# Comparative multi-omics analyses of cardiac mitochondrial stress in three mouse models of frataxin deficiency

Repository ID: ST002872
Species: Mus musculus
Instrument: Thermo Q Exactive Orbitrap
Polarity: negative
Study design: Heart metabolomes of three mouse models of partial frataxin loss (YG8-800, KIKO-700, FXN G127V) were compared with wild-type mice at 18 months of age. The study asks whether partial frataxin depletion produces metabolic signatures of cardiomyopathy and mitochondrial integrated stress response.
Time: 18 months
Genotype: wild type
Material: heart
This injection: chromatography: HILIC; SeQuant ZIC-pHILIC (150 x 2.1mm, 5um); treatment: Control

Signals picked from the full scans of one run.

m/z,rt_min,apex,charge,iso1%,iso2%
511.161,10.13,5.2e4,-,-,-
154.018,10.13,4.8e4,-,-,-
187.061,10.13,4.4e4,-,-,-
227.202,10.13,4.1e4,-,-,-
232.979,10.13,3.8e4,-,-,-
201.077,10.13,3.2e4,-,-,-
210.983,10.13,3.1e4,-,-,-
88.988,10.13,3.0e4,-,-,-
108.020,10.13,3.0e4,-,-,-
112.023,10.13,2.9e4,-,-,-
293.176,10.13,2.9e4,-,-,-
130.999,10.13,2.5e4,-,-,-
170.997,10.15,3.0e5,-,-,-
79.957,10.15,2.3e5,-,-,-
208.935,10.15,1.7e5,-,-,-
191.067,10.15,1.6e5,-,-,-
254.015,10.15,1.3e5,-,-,-
273.000,10.15,1.2e5,-,-,-
335.095,10.15,1.0e5,-,-,-
184.061,10.15,9.0e4,-,-,-
210.932,10.15,8.2e4,-,-,-
161.057,10.15,7.7e4,-,-,-
235.954,10.15,6.7e4,-,-,-
286.978,10.15,6.5e4,-,-,-
136.991,10.15,6.1e4,-,-,-
190.015,10.15,5.7e4,-,-,-
106.041,10.15,5.6e4,-,-,-
272.008,10.15,5.6e4,-,-,-
285.113,10.15,4.6e4,-,-,-
142.015,10.15,4.2e4,-,-,-
179.020,10.15,4.2e4,-,-,-
160.025,10.15,4.2e4,-,-,-
118.023,10.15,3.7e4,-,-,-
98.036,10.15,2.8e4,-,-,-
97.041,10.15,2.7e4,-,-,-
136.015,10.15,2.5e4,-,-,-
260.114,10.17,2.7e5,1,12,-
226.039,10.17,2.3e5,-,-,-
300.039,10.17,2.0e5,-,-,-
505.106,10.17,1.2e5,-,-,-
194.906,10.17,1.1e5,-,-,-
418.001,10.17,1.0e5,-,-,-
396.018,10.17,6.1e4,-,-,-
298.972,10.17,5.4e4,-,-,-
510.143,10.17,5.0e4,-,-,-
396.006,10.17,4.4e4,-,-,-
406.902,10.17,4.3e4,-,-,-
199.170,10.17,4.0e4,-,-,-
236.005,10.17,3.7e4,-,-,-
94.030,10.17,3.6e4,-,-,-
128.047,10.17,2.7e4,-,-,-
630.121,10.19,9.2e4,-,-,-
245.114,10.19,8.6e4,-,-,-
755.135,10.19,5.6e4,-,-,-
299.969,10.19,5.3e4,-,-,-
372.971,10.19,4.0e4,-,-,-
880.149,10.19,3.0e4,-,-,-
523.029,10.19,2.9e4,-,-,-
113.061,10.19,2.6e4,-,-,-
180.030,10.19,2.5e4,-,-,-
360.087,10.19,2.5e4,-,-,-
218.031,10.21,1.7e5,-,-,-
316.034,10.21,1.5e5,-,-,-
646.048,10.21,1.0e5,-,-,-
771.062,10.21,9.0e4,-,-,-
293.997,10.21,5.3e4,-,-,-
151.018,10.21,5.0e4,-,-,-
170.046,10.21,3.9e4,-,-,-
215.056,10.21,3.9e4,-,-,-
270.065,10.21,3.5e4,-,-,-
334.992,10.21,2.7e4,-,-,-
152.047,10.21,2.5e4,-,-,-
429.051,10.21,2.5e4,-,-,-
294.993,10.23,1.9e5,-,-,-
127.999,10.23,1.1e5,-,-,-
896.076,10.23,6.5e4,-,-,-
298.024,10.23,5.1e4,-,-,-
164.000,10.23,4.3e4,-,-,-
108.045,10.23,3.6e4,-,-,-
101.036,10.23,3.4e4,-,-,-
143.021,10.23,2.8e4,-,-,-
263.035,10.23,2.5e4,-,-,-
134.895,10.25,9.7e4,-,-,-
179.014,10.25,5.9e4,-,-,-
316.981,10.25,3.4e4,-,-,-
239.004,10.27,5.6e4,-,-,-
119.039,10.27,4.4e4,-,-,-
370.058,10.29,2.3e5,-,-,-
140.046,10.29,7.1e4,-,-,-
266.019,10.29,5.6e4,-,-,-
279.053,10.33,1.7e5,-,-,-
124.020,10.35,3.0e5,-,-,-
811.588,10.35,2.5e5,1,50,-
260.044,10.35,1.1e5,-,-,-
127.004,10.35,7.7e4,-,-,-
204.971,10.35,7.5e4,-,-,-
248.920,10.37,2.2e5,-,-,-
875.594,10.37,2.1e5,-,-,-
81.953,10.37,1.7e5,-,-,-
999.611,10.37,1.2e5,-,-,-
125.966,10.37,1.1e5,-,-,-
147.020,10.37,1.0e5,-,-,-
121.032,10.37,1.0e5,-,-,-
112.015,10.37,3.3e4,-,-,-
936.602,10.39,3.1e5,2,83,-
106.981,10.39,2.7e5,-,-,-
130.087,10.39,2.5e5,-,-,-
128.007,10.39,2.1e5,-,-,-
628.059,10.39,1.7e5,-,-,-
874.596,10.39,1.6e5,-,-,-
124.343,10.39,1.5e5,-,-,-
253.022,10.39,1.3e5,-,-,-
252.015,10.39,4.8e4,-,-,-
97.125,10.39,4.6e4,-,-,-
123.673,10.41,2.3e5,-,-,-
503.044,10.41,2.0e5,-,-,-
753.075,10.41,1.9e5,-,-,-
93.973,10.41,1.7e5,-,-,-
812.088,10.41,1.2e5,2,100,-
83.234,10.41,1.0e5,-,-,-
205.071,10.41,9.3e4,-,-,-
83.233,10.41,6.1e4,-,-,-
119.037,10.41,5.9e4,-,-,-
121.039,10.41,5.6e4,-,-,-
253.014,10.42,2.1e5,-,-,-
248.917,10.44,1.8e5,-,-,-
177.036,10.44,5.6e4,-,-,-
394.102,10.46,1.9e5,-,-,-
127.053,10.46,8.3e4,-,-,-
171.066,10.48,1.0e5,-,-,-
311.038,10.48,4.0e4,-,-,-
163.025,10.50,3.0e5,-,-,-
107.025,10.50,9.8e4,-,-,-
254.034,10.50,9.8e4,-,-,-
89.027,10.50,7.1e4,-,-,-
97.041,10.50,7.0e4,-,-,-
316.034,10.50,6.6e4,-,-,-
101.072,10.52,1.7e5,-,-,-
103.004,10.52,1.3e5,-,-,-
523.029,10.52,5.7e4,-,-,-
272.089,10.54,3.0e5,-,-,-
110.976,10.54,2.4e5,-,-,-
313.113,10.54,2.0e5,-,-,-
808.118,10.54,1.5e5,1,27,-
207.044,10.54,1.2e5,-,-,-
646.048,10.54,9.9e4,-,-,-
771.062,10.54,8.4e4,-,-,-
156.005,10.54,6.9e4,-,-,-
156.998,10.54,6.5e4,-,-,-
208.057,10.54,6.4e4,-,-,-
131.071,10.54,5.6e4,-,-,-
243.039,10.54,5.1e4,-,-,-
113.049,10.54,4.9e4,-,-,-
896.076,10.54,4.8e4,-,-,-
113.061,10.54,3.7e4,-,-,-
415.103,10.56,3.5e5,1,16,-
133.014,10.56,3.2e5,-,-,-
521.033,10.56,2.4e5,-,-,-
286.978,10.56,7.2e4,-,-,-
167.044,10.56,5.7e4,-,-,-
140.046,10.56,5.6e4,-,-,-
396.018,10.56,5.4e4,-,-,-
380.093,10.56,4.3e4,-,-,-
279.077,10.56,4.3e4,-,-,-
161.036,10.56,3.6e4,-,-,-
139.999,10.56,3.5e4,-,-,-
244.987,10.56,3.4e4,-,-,-
290.088,10.58,1.5e5,-,-,-
345.070,10.58,1.5e5,-,-,-
228.099,10.58,1.2e5,-,-,-
183.035,10.58,1.1e5,-,-,-
418.001,10.58,9.0e4,-,-,-
543.016,10.58,6.5e4,-,-,-
574.045,10.58,5.7e4,-,-,-
288.120,10.58,5.6e4,-,-,-
482.192,10.58,5.5e4,-,-,-
215.056,10.58,5.1e4,-,-,-
116.935,10.58,4.6e4,-,-,-
489.194,10.58,4.2e4,-,-,-
251.034,10.58,4.0e4,-,-,-
101.061,10.58,3.7e4,-,-,-
101.036,10.58,3.7e4,-,-,-
221.984,10.58,3.2e4,-,-,-
396.006,10.58,3.0e4,-,-,-
433.113,10.60,1.6e5,-,-,-
469.143,10.60,9.1e4,-,-,-
357.178,10.60,7.0e4,-,-,-
173.082,10.60,6.6e4,-,-,-
319.027,10.60,6.5e4,-,-,-
439.055,10.60,6.4e4,-,-,-
116.929,10.60,4.8e4,-,-,-
150.001,10.60,4.5e4,-,-,-
171.139,10.60,3.3e4,-,-,-
127.034,10.60,2.6e4,-,-,-
432.129,10.62,2.7e5,1,17,-
297.973,10.62,2.6e5,-,-,-
138.020,10.62,1.9e5,-,-,-
203.020,10.62,1.2e5,-,-,-
345.998,10.62,9.8e4,-,-,-
94.981,10.62,9.5e4,-,-,-
156.001,10.62,8.8e4,-,-,-
326.065,10.62,7.6e4,-,-,-
138.971,10.62,7.1e4,-,-,-
99.006,10.62,6.6e4,-,-,-
402.071,10.62,4.4e4,-,-,-
205.018,10.62,4.2e4,-,-,-
316.981,10.62,3.3e4,-,-,-
299.968,10.62,2.9e4,-,-,-
155.010,10.62,2.4e4,-,-,-
122.976,10.64,3.0e5,-,-,-
343.125,10.64,2.9e5,1,15,-
312.999,10.64,2.4e5,-,-,-
194.906,10.64,1.2e5,-,-,-
399.010,10.64,1.0e5,-,-,-
235.991,10.64,9.0e4,-,-,-
372.971,10.64,7.1e4,-,-,-
309.102,10.64,6.7e4,-,-,-
697.095,10.64,6.2e4,-,-,-
719.077,10.64,4.5e4,-,-,-
420.082,10.64,3.8e4,-,-,-
164.994,10.64,3.7e4,-,-,-
119.039,10.64,3.6e4,-,-,-
235.954,10.64,3.1e4,-,-,-
254.015,10.64,2.8e4,-,-,-
458.073,10.64,2.7e4,-,-,-
177.032,10.64,2.5e4,-,-,-
181.966,10.66,3.0e5,-,-,-
183.963,10.66,1.1e5,-,-,-
284.941,10.66,1.0e5,-,-,-
112.972,10.66,7.5e4,-,-,-
136.991,10.66,7.0e4,-,-,-
419.098,10.66,6.8e4,-,-,-
310.985,10.66,6.7e4,-,-,-
912.131,10.66,5.4e4,-,-,-
121.972,10.66,4.0e4,-,-,-
115.076,10.66,3.4e4,-,-,-
376.082,10.66,3.4e4,-,-,-
134.025,10.66,3.0e4,-,-,-
455.108,10.68,1.5e5,-,-,-
293.997,10.68,8.2e4,-,-,-
507.122,10.68,4.6e4,-,-,-
391.030,10.68,4.6e4,-,-,-
102.028,10.68,3.6e4,-,-,-
115.051,10.68,3.0e4,-,-,-
166.029,10.70,3.4e5,-,-,-
294.993,10.70,2.8e5,-,-,-
300.040,10.70,2.6e5,-,-,-
350.114,10.70,1.7e5,-,-,-
184.061,10.70,1.6e5,-,-,-
140.986,10.70,1.3e5,-,-,-
809.097,10.70,9.7e4,-,-,-
390.981,10.70,6.7e4,-,-,-
189.005,10.70,6.6e4,-,-,-
331.056,10.70,6.3e4,-,-,-
88.988,10.70,5.9e4,-,-,-
543.134,10.70,5.7e4,-,-,-
453.092,10.70,5.5e4,-,-,-
157.062,10.70,4.5e4,-,-,-
202.026,10.70,3.6e4,-,-,-
128.010,10.70,3.3e4,-,-,-
242.034,10.72,3.1e5,-,-,-
159.041,10.72,2.3e5,-,-,-
140.072,10.72,2.1e5,-,-,-
115.004,10.72,1.9e5,-,-,-
137.987,10.72,1.1e5,-,-,-
135.895,10.72,1.1e5,-,-,-
204.034,10.72,1.1e5,-,-,-
354.956,10.72,1.0e5,-,-,-
216.993,10.72,8.6e4,-,-,-
210.044,10.72,7.5e4,-,-,-
151.018,10.72,6.9e4,-,-,-
192.034,10.72,6.4e4,-,-,-
862.110,10.72,4.9e4,-,-,-
138.982,10.72,4.6e4,-,-,-
116.983,10.72,4.2e4,-,-,-
154.037,10.72,4.1e4,-,-,-
220.029,10.72,3.8e4,-,-,-
219.034,10.72,2.6e4,-,-,-
132.954,10.74,2.7e5,-,-,-
146.046,10.74,2.5e5,-,-,-
226.012,10.74,1.8e5,-,-,-
258.968,10.74,1.3e5,-,-,-
722.058,10.74,9.9e4,-,-,-
159.066,10.74,8.6e4,-,-,-
189.077,10.74,8.4e4,-,-,-
162.041,10.74,7.1e4,-,-,-
228.009,10.74,6.7e4,-,-,-
423.050,10.74,4.9e4,-,-,-
239.004,10.74,4.7e4,-,-,-
425.049,10.74,4.5e4,-,-,-
289.104,10.74,4.0e4,-,-,-
131.957,10.74,3.3e4,-,-,-
176.056,10.76,2.7e5,-,-,-
321.049,10.76,2.5e5,-,-,-
343.091,10.76,1.7e5,-,-,-
160.061,10.76,1.3e5,-,-,-
132.043,10.76,1.3e5,-,-,-
169.020,10.76,1.3e5,-,-,-
245.114,10.76,8.4e4,-,-,-
216.088,10.76,6.7e4,-,-,-
193.024,10.76,5.8e4,-,-,-
190.015,10.76,5.6e4,-,-,-
305.099,10.76,5.5e4,-,-,-
425.569,10.76,4.1e4,-,-,-
185.082,10.76,3.2e4,-,-,-
275.054,10.78,3.1e5,-,-,-
273.109,10.78,2.9e5,-,-,-
720.061,10.78,2.7e5,-,-,-
258.065,10.78,2.3e5,-,-,-
264.109,10.78,1.9e5,-,-,-
244.023,10.78,1.3e5,-,-,-
260.089,10.78,1.2e5,-,-,-
277.051,10.78,1.2e5,-,-,-
95.025,10.78,1.1e5,-,-,-
270.065,10.78,9.8e4,-,-,-
320.092,10.78,9.4e4,-,-,-
118.918,10.78,7.8e4,-,-,-
300.086,10.78,7.7e4,-,-,-
201.077,10.78,6.9e4,-,-,-
250.039,10.78,5.7e4,-,-,-
345.088,10.78,5.4e4,-,-,-
417.180,10.78,5.4e4,-,-,-
246.109,10.78,4.3e4,-,-,-
154.026,10.78,3.5e4,-,-,-
99.009,10.80,3.5e5,-,-,-
231.099,10.80,3.1e5,-,-,-
209.934,10.80,3.0e5,-,-,-
246.057,10.80,3.0e5,-,-,-
73.570,10.80,2.8e5,-,-,-
542.072,10.80,2.7e5,1,18,-
77.567,10.80,2.5e5,-,-,-
152.023,10.80,2.3e5,-,-,-
174.947,10.80,2.0e5,-,-,-
286.912,10.80,1.3e5,-,-,-
147.041,10.80,1.3e5,-,-,-
172.958,10.80,1.2e5,-,-,-
248.054,10.80,1.2e5,-,-,-
73.569,10.80,1.2e5,-,-,-
212.928,10.80,1.2e5,-,-,-
198.054,10.80,1.1e5,-,-,-
211.931,10.80,1.1e5,-,-,-
347.075,10.80,1.1e5,-,-,-
174.964,10.80,1.0e5,-,-,-
302.082,10.80,9.6e4,-,-,-
243.099,10.80,8.0e4,-,-,-
169.098,10.80,7.9e4,-,-,-
347.103,10.80,7.7e4,-,-,-
135.945,10.80,7.7e4,-,-,-
244.998,10.80,7.5e4,-,-,-
130.015,10.80,7.0e4,-,-,-
426.022,10.80,6.7e4,-,-,-
317.064,10.80,6.5e4,-,-,-
252.942,10.80,6.3e4,-,-,-
174.953,10.80,5.7e4,-,-,-
130.999,10.80,3.9e4,-,-,-
132.946,10.82,2.4e5,-,-,-
94.990,10.82,1.9e5,-,-,-
152.996,10.82,1.5e5,-,-,-
311.038,10.82,1.5e5,-,-,-
877.158,10.82,1.2e5,-,-,-
77.566,10.82,1.1e5,-,-,-
288.909,10.82,9.7e4,-,-,-
469.123,10.82,9.5e4,-,-,-
362.103,10.82,8.6e4,-,-,-
558.064,10.82,8.5e4,-,-,-
601.078,10.82,7.9e4,-,-,-
139.007,10.82,7.9e4,-,-,-
213.017,10.82,7.3e4,-,-,-
170.057,10.82,5.1e4,-,-,-
73.681,10.82,4.9e4,-,-,-
79.957,10.84,3.4e5,-,-,-
136.892,10.84,3.2e5,-,-,-
466.124,10.84,3.0e5,-,-,-
192.023,10.84,2.8e5,-,-,-
152.872,10.84,2.6e5,-,-,-
183.035,10.84,2.5e5,-,-,-
154.975,10.84,2.3e5,-,-,-
125.004,10.84,2.1e5,-,-,-
146.059,10.84,2.1e5,-,-,-
217.083,10.84,2.0e5,-,-,-
89.044,10.84,2.0e5,-,-,-
179.020,10.84,1.9e5,-,-,-
207.015,10.84,1.9e5,-,-,-
170.024,10.84,1.9e5,-,-,-
94.925,10.84,1.8e5,-,-,-
174.041,10.84,1.5e5,-,-,-
273.101,10.84,1.4e5,-,-,-
206.030,10.84,1.4e5,-,-,-
305.064,10.84,1.3e5,-,-,-
339.063,10.84,1.3e5,-,-,-
116.972,10.84,1.2e5,-,-,-
142.999,10.84,1.2e5,-,-,-
169.834,10.84,1.1e5,-,-,-
187.072,10.84,1.0e5,-,-,-
224.988,10.84,8.5e4,-,-,-
71.014,10.84,7.9e4,-,-,-
184.073,10.84,7.1e4,-,-,-
336.016,10.84,6.1e4,-,-,-
89.021,10.84,5.6e4,-,-,-
160.025,10.84,5.4e4,-,-,-
